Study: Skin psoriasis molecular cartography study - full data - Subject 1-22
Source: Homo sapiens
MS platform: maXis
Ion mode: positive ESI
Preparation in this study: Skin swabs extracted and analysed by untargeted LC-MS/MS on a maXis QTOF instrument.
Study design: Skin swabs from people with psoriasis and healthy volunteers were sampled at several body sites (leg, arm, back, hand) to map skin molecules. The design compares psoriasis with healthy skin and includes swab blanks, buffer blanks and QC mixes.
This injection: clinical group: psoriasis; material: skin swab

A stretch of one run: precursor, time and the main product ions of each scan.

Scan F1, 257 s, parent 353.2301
127.0883 8
183.0986 11
191.1073 13
201.1199 5
231.1104 12
257.0417 10
301.2306 13
313.0049 6
317.1956 10
351.1644 8
351.2161 8
353.2265 100

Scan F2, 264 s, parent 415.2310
125.0955 55
167.0685 23
167.1068 24
189.1157 16
207.0960 16
209.1237 20
252.0264 28
277.2066 23
297.1783 23
335.1708 26
361.2555 27
374.1971 14
385.1292 17
399.1567 7
413.1198 13
413.1866 14
413.2709 22
415.2361 100

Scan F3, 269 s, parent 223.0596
99.9890 64
149.0973 49
162.9968 65
176.1377 84
178.1686 100
182.9617 72
208.0865 69
221.1169 43

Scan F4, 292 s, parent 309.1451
91.0495 12
133.0656 20
137.0624 20
154.0728 16
161.0578 68
162.0701 19
179.0819 7
216.1113 13
221.1278 16
229.0851 11
234.1000 13
235.0744 22
249.1931 22
252.0762 19
259.1104 25
263.1040 12
275.1624 23
275.1970 18
277.1157 19
309.1454 100

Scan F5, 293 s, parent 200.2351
176.9753 3
177.0316 4
200.2354 100

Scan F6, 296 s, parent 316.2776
83.0519 3
91.0559 3
94.0641 2
95.0793 2
105.0650 2
197.1927 4
221.1917 2
250.2526 24
251.2472 7
260.2389 4
261.2465 4
278.2448 4
280.2640 100
281.2673 18
282.2656 2
298.2703 29
299.2722 5

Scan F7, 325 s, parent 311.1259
112.0765 10
141.1639 12
167.0434 8
209.8236 6
231.1655 12
237.1012 12
245.0728 12
269.0463 11
277.2135 12
294.2790 13
309.1294 8
309.2951 8
311.1262 100

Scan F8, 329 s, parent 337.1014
76.0365 14
140.1156 9
235.1573 14
236.9262 5
243.1822 12
261.2226 15
270.9205 12
330.8663 7
337.1041 100

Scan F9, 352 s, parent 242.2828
198.1463 5
221.0225 4
236.0054 5
242.2816 100

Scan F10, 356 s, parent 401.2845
104.0952 7
117.0897 6
139.0743 5
199.1492 4
211.0248 4
251.1368 6
281.2472 5
283.2546 4
289.0531 5
292.2206 5
296.2950 19
297.2943 12
312.2482 6
327.1445 5
332.9723 5
342.0957 7
389.2373 3
394.9640 5
397.9542 4
399.1792 7
399.3604 15
401.2834 100

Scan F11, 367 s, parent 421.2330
152.8692 66
179.0602 48
195.0314 82
221.0397 72
221.0599 100
255.9997 65
265.0838 48
274.1302 40
313.2148 25
363.1471 32
419.1329 72
419.3133 38

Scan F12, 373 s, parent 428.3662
309.2767 100
310.2833 15
325.3431 3
365.1742 2
426.3609 3

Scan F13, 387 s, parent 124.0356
123.0468 5
124.0349 58
124.0569 9
124.0867 100

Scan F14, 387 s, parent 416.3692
132.1034 18
163.0729 7
199.1438 4
263.2403 3
271.1592 7
273.1572 4
278.2126 3
297.2059 5
297.6828 2
298.2802 3
299.9432 3
311.2938 28
312.2087 1
312.2961 9
313.2928 5
331.2132 5
363.1282 3
395.9460 3
409.2229 4
414.3495 4
416.3715 100

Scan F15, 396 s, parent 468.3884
90.0630 7
99.1131 6
133.0841 27
151.0915 5
163.1099 7
169.2003 9
171.1012 6
177.1098 26
203.1860 8
227.1689 5
239.1498 5
257.2460 7
265.1723 11
284.1784 12
301.2857 10
351.2275 6
399.9113 6
407.3398 11
451.3616 100
452.3682 43
457.6791 4
468.3847 71

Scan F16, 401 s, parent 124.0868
116.9691 12
124.0863 100

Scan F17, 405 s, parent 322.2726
93.0681 12
98.9843 25
107.0830 20
125.0263 19
176.0438 11
322.2694 100

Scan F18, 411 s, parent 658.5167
162.1208 43
172.0728 35
177.1091 82
205.1593 52
209.1454 39
211.1411 38
221.1423 50
222.0834 35
227.1243 39
250.1592 35
323.2725 37
347.3272 32
359.0699 37
372.2160 41
411.3210 37
471.3318 40
484.3620 40
500.3447 32
511.1700 42
605.4352 32
641.4819 100
642.4911 61

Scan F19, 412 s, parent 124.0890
115.9559 11
124.0861 100

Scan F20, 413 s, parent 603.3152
133.0890 4
158.0166 2
166.0869 5
173.0871 6
237.0609 3
295.1514 5
319.2148 3
332.2146 3
429.3493 3
449.0688 2
483.3629 12
484.3721 2
484.4045 3
515.2540 3
523.3538 6
524.3548 5
524.4122 3
567.3108 4
579.4165 2
603.3114 100

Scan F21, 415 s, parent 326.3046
95.0846 22
109.1076 15
111.0861 12
123.0776 9
181.1216 12
209.8293 5
209.9152 6
237.1940 9
247.2413 12
248.2016 3
258.9392 9
267.2485 12
267.2699 14
271.2370 12
285.2851 13
303.2774 12
307.2653 9
308.2920 14
309.2863 8
326.3008 100

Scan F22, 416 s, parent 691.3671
146.1011 2
206.1179 1
227.1392 1
275.1646 1
309.1227 1
320.1161 2
428.6839 1
444.3136 1
467.3335 1
483.3501 1
501.3790 1
571.4238 9
572.4181 4
573.4143 1
589.4371 2
590.4059 1
591.4267 1
611.4155 3
611.4727 6
673.3992 1
689.4105 1
691.3664 100

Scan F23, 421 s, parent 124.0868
96.0578 4
124.0871 100

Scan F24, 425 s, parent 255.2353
81.0673 51
109.1008 36
131.1115 50
141.9895 66
155.9711 37
163.1454 34
167.0730 46
167.1454 100
171.1418 37
181.1561 35
195.0393 44
219.2110 64
237.2158 33

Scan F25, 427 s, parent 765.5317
117.0897 3
184.0751 2
207.1143 4
235.1009 2
307.1466 2
339.1267 2
340.1338 2
363.2763 3
389.2069 2
483.1829 2
509.2986 2
577.3633 2
581.0493 2
608.6155 2
623.4787 2
693.9713 2
711.4456 2
731.4686 2
744.5471 3
762.5392 2
763.5312 2
765.5302 100

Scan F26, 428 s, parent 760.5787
89.0588 18
117.0895 28
141.1722 17
177.1098 47
184.0736 76
185.0768 17
225.0622 12
241.2586 13
285.2824 27
309.1935 18
312.1746 12
335.1724 16
373.1336 15
422.2743 16
443.2650 13
451.1671 26
453.3201 12
520.3167 15
567.4921 15
692.5961 16
743.5583 23
760.5741 100

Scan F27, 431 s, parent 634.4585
127.0795 3
137.1005 3
171.1001 4
182.0532 2
234.2645 2
261.1467 4
337.2852 2
346.2418 2
357.1454 3
425.3403 2
427.3646 3
453.3281 2
473.7363 3
507.2827 3
600.2476 3
614.4775 4
617.4810 3
630.1652 2
631.4154 5
631.4956 3
632.4633 3
634.4583 100

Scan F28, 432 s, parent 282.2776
95.0844 53
111.1137 67
123.1225 66
165.1615 100
184.1732 70
212.7499 14
247.2381 41
265.2538 64
265.8785 23
266.2599 68

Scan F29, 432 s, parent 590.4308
159.1184 4
166.1151 2
175.1354 3
177.1185 2
233.1063 3
239.0252 3
261.1440 3
270.2673 2
275.2676 3
291.1888 2
293.2628 3
309.2779 3
317.1699 4
394.2774 2
411.3631 47
412.3684 8
413.3936 2
466.9926 2
529.2738 3
530.2669 4
587.5515 2
590.4321 100

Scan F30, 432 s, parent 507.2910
178.1487 6
200.9453 7
235.2028 9
240.9589 8
251.2379 12
285.1543 6
356.3127 6
392.2475 6
402.0771 3
424.3412 4
427.3438 100
427.7637 6
428.2756 6
428.3373 9
428.3539 9
429.3388 6
430.2777 3
430.3572 10
434.8242 6
465.2023 5
487.3055 8
505.2919 6

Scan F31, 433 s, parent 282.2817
111.1196 100
129.1153 74
149.1301 83
171.1432 79
176.0338 52
203.2510 23
212.1931 31
222.1350 49
237.2200 92
238.1293 86
240.2305 48
243.2283 96
247.2388 90
265.2560 66
267.2645 90

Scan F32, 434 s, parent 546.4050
113.1313 3
189.1089 5
228.1349 3
239.1490 5
241.1575 3
244.0529 3
245.1380 3
249.1112 3
272.1926 3
389.3405 3
395.3645 4
443.3627 4
449.3794 10
450.3816 7
466.4155 5
467.4237 6
467.5288 4
471.3623 5
534.8209 3
543.3942 4
543.4517 5
546.4078 100

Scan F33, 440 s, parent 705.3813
125.0945 1
208.1062 1
239.0932 2
283.1198 1
309.1588 1
344.3226 2
405.3077 1
407.1230 2
407.3416 1
585.4370 4
586.4474 3
587.4520 2
601.4338 2
603.4406 3
604.4302 1
605.4460 2
625.4208 3
625.4882 3
626.4948 3
627.4265 1
703.4779 1
705.3809 100

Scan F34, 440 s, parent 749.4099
177.1101 2
183.1010 2
184.0718 20
185.0746 4
283.1215 2
283.1923 2
306.1345 3
523.4855 3
543.3561 2
581.4210 3
629.4593 16
630.4570 7
648.4694 5
649.4713 3
670.5153 2
689.4362 2
709.5052 2
746.5927 9
747.4664 2
747.6047 3
747.6472 3
749.4066 100

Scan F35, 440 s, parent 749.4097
115.0769 2
117.0913 2
125.0657 2
177.0093 2
181.0456 2
184.0739 21
185.0779 2
310.1288 1
331.1838 2
581.4251 2
601.1193 1
629.4603 9
630.4708 3
631.4712 4
648.4644 2
669.5159 2
670.5226 2
746.6075 9
747.4529 2
747.4847 2
747.6045 3
749.4100 100

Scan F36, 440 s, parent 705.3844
111.1160 3
183.1004 2
202.1588 2
224.1156 2
229.1528 2
268.1096 2
287.1429 3
299.2939 2
311.1871 3
325.2677 2
334.1773 2
363.2931 2
379.2723 3
449.9572 3
580.9929 2
585.4379 16
586.4222 4
607.4669 3
625.4934 4
664.1224 2
702.5294 2
705.3836 100

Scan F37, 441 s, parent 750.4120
117.0914 4
133.0884 6
161.1212 6
184.0743 28
185.0822 5
195.1362 5
212.0373 5
259.9456 6
287.1505 5
322.2826 4
463.3309 4
629.4646 22
630.4609 5
633.7058 4
645.4508 8
651.4153 4
669.5068 5
670.5144 8
746.6393 4
747.6207 12
748.4157 5
750.4102 100

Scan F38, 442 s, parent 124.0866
123.0855 6
124.0412 15
124.0856 100

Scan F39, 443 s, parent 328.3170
207.1235 11
234.0266 7
239.1130 12
263.2506 9
267.2625 11
285.2724 11
294.0937 11
310.0720 12
311.2372 5
311.2976 18
326.3611 4
328.3180 100

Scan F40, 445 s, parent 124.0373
107.0640 21
124.0360 100

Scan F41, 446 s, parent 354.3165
99.0613 10
101.0418 3
119.0676 3
125.1332 4
127.1114 5
128.0879 3
131.0881 7
139.1482 3
141.1139 3
147.0852 3
223.1037 5
230.1368 4
243.2216 3
313.2901 17
314.2929 8
331.3005 100
332.3045 16
333.2960 3
349.3053 9
349.3328 4
350.3148 5
354.3189 94

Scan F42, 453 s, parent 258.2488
89.0597 48
101.0633 33
107.0861 36
122.1075 46
187.1711 100
188.1609 31
217.1150 37

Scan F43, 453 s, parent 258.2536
89.0560 43
95.0834 100
97.0656 53
103.0749 85
125.0957 65
129.0495 44
184.0896 65
238.2193 29
241.0737 55
241.2097 42

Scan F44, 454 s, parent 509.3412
89.0648 32
125.1274 13
133.0854 23
140.1488 14
140.8466 14
141.8230 12
175.1496 13
177.1115 12
201.1691 14
218.9981 17
283.1783 20
449.4160 13
450.3416 19
469.3430 14
473.3777 14
474.3576 12
484.8311 15
493.4096 100
494.4091 60
507.3735 14
507.4083 14
509.3417 96

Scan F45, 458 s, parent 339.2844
121.0997 70
124.0904 100
170.1568 77
279.1013 60

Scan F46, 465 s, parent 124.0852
123.0922 3
124.0406 17
124.0873 100
124.3810 1

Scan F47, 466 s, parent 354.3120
95.0849 3
97.0981 4
99.0619 5
117.0726 6
125.1354 5
127.0958 3
131.0854 10
135.0803 3
147.0823 9
165.1006 3
181.1862 4
276.2395 3
296.3020 4
303.2986 4
313.2928 26
314.2922 6
329.2867 3
331.3021 100
332.3045 28
333.3000 4
336.3050 3
349.3092 8

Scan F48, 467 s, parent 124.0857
107.0646 3
119.0043 1
124.0873 100

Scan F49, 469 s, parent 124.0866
123.0885 8
124.0390 20
124.0885 100

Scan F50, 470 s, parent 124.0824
123.0815 2
123.0910 3
124.0377 12
124.0860 100

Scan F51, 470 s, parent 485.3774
77.0577 5
90.0600 4
117.0933 6
139.1167 6
149.1018 5
153.0881 4
165.0864 3
167.1050 5
173.1554 6
174.1554 5
184.0768 3
189.9816 4
234.1772 4
237.1460 4
252.1833 6
280.1152 5
313.2744 5
327.2951 4
385.2365 4
447.3018 3
483.2975 11
485.3797 100

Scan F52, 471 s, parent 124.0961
123.0814 8
124.0336 13
124.0857 100
124.2415 2
124.5552 1

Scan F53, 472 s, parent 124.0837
123.0933 6
124.0365 7
124.0860 100
124.2308 1
124.2680 1
124.5262 2

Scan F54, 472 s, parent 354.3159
89.0427 8
99.0640 8
101.0422 7
107.0495 6
114.0685 5
117.0750 16
121.0666 5
127.0901 6
129.0870 7
131.0879 6
147.0839 5
225.2066 6
237.1137 5
274.2273 5
313.2936 31
315.2020 6
315.3010 6
329.9671 6
331.3008 100
332.3027 38
349.3151 13
354.3170 87

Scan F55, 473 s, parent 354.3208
90.0398 11
95.0174 14
99.0608 16
99.0835 8
99.1146 9
113.0278 10
117.0405 8
117.0710 9
129.0734 7
132.0903 7
142.9327 9
172.1590 7
222.0417 8
227.0553 7
313.2894 27
314.2432 8
314.2765 7
331.3024 82
332.3037 39
333.3002 12
349.3081 12
354.3197 100

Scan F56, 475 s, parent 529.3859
145.1049 11
167.1067 13
187.1512 11
189.1649 58
190.1636 20
201.1579 19
203.1872 32
205.1574 10
211.1472 10
217.1546 18
227.1804 14
245.0661 12
249.1836 10
250.1791 12
322.2892 15
410.3500 9
411.3360 8
451.3531 23
465.3418 13
477.4215 8
496.3516 9
529.3867 100

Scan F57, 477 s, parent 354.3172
89.0439 4
97.0461 5
97.0986 4
113.0761 7
115.0569 6
117.0702 8
121.0673 3
131.0878 4
133.0677 3
135.0832 3
149.0986 2
237.1110 2
254.2967 5
273.2115 3
304.9963 3
313.2896 22
315.2908 4
331.3022 94
332.3008 20
333.3018 6
349.3136 10
354.3183 100

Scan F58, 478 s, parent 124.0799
115.9567 100

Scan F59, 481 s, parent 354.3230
77.0041 7
95.0179 5
97.0446 6
107.0587 3
111.0598 3
111.1160 3
113.0807 3
117.0707 6
121.0675 5
131.0868 4
147.0840 3
149.0934 3
153.1032 3
163.1102 4
166.0961 4
187.0121 3
313.2911 32
314.2979 4
331.3042 100
332.3040 26
333.3019 5
349.3059 8

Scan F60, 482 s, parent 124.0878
124.0376 11
124.0872 100

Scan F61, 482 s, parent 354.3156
83.0849 3
95.0156 11
97.1029 4
113.0785 3
117.0728 8
120.0542 3
127.0953 4
131.0912 5
147.0792 3
175.1355 3
207.2201 3
245.2350 3
253.2883 3
295.2724 2
313.2930 31
314.2938 4
331.3036 100
332.3059 38
333.3018 6
349.3165 15
350.3094 5
354.3184 93

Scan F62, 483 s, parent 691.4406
162.1193 6
165.0930 9
171.1022 13
175.1305 10
185.0796 6
189.1136 6
194.0861 8
211.1059 8
227.1247 21
269.1657 7
363.2239 6
397.2249 11
398.2291 7
415.2515 7
435.1944 10
485.3841 10
493.3618 6
503.3624 6
505.3470 10
506.3800 7
689.4581 10
691.4453 100

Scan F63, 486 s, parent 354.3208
95.0157 8
97.0487 17
97.1046 12
103.0281 6
131.0908 13
147.0819 10
149.1032 8
153.1708 7
164.0624 6
170.1429 6
231.2263 6
245.2346 7
253.2248 7
313.2942 31
314.3016 10
330.7690 5
331.3059 79
332.3027 20
336.3018 6
349.3141 16
351.3215 6
354.3187 100
